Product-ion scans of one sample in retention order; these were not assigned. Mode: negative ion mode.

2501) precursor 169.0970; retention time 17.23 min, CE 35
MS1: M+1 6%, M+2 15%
ions = [(78.958,10),(125.096,14),(169.098,100)]

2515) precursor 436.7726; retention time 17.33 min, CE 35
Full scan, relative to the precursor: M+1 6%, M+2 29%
ions = [(60.992,1),(72.968,3),(190.927,1),(236.758,1),(236.836,3),(236.861,100),(236.885,3),(254.871,3),(270.789,1),(306.084,1)]

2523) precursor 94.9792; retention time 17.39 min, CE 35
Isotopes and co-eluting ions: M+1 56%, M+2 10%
ions = [(58.970,1),(76.969,100),(94.979,65)]

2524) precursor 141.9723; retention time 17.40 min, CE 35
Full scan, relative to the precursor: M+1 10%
ions = [(57.021,33),(78.998,41),(97.982,100)]

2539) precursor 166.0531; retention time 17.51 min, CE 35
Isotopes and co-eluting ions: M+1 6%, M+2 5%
ions = [(60.992,1),(68.994,23),(79.956,37),(80.964,3),(122.031,1),(122.966,4),(140.977,2),(166.053,100)]

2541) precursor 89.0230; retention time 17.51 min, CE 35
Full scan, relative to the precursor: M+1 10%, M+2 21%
ions = [(59.012,3),(73.010,3),(89.023,100)]

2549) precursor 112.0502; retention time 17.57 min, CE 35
ions = [(68.013,7),(68.994,53),(89.056,7),(112.050,100)]

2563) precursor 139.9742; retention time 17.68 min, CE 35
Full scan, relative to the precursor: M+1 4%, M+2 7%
ions = [(60.992,55),(69.926,8),(72.968,14),(74.992,32),(78.958,27),(95.984,100)]

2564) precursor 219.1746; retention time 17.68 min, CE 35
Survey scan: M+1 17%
ions = [(60.992,1),(219.175,100)]

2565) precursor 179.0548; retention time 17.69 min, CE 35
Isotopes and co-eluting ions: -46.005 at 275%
ions = [(52.078,34),(70.064,35),(80.086,39),(87.007,92),(94.992,48),(108.933,49),(120.971,70),(161.044,67),(179.055,100)]

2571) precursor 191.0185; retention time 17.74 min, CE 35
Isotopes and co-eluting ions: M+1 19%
ions = [(78.958,87),(79.909,28),(85.028,26),(87.007,70),(109.019,27),(111.007,100),(130.043,25)]

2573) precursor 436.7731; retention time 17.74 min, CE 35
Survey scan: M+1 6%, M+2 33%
ions = [(60.992,1),(72.969,2),(130.937,1),(172.917,1),(236.839,2),(236.860,100),(254.871,3),(272.902,1),(298.876,1),(336.808,2)]

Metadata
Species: Mus musculus
Instrument: Thermo Q Exactive Orbitrap
Treatment: 13C-glucose infusion of dam for 3 hours
Health: normal pregnancy (euglycemic)
Genotype: wild type dam
Material: fetal brain
Time: embryonic day 18
Sample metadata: chromatography: HILIC; SeQuant ZIC-HILIC (150 x 2.1mm,5um)
Data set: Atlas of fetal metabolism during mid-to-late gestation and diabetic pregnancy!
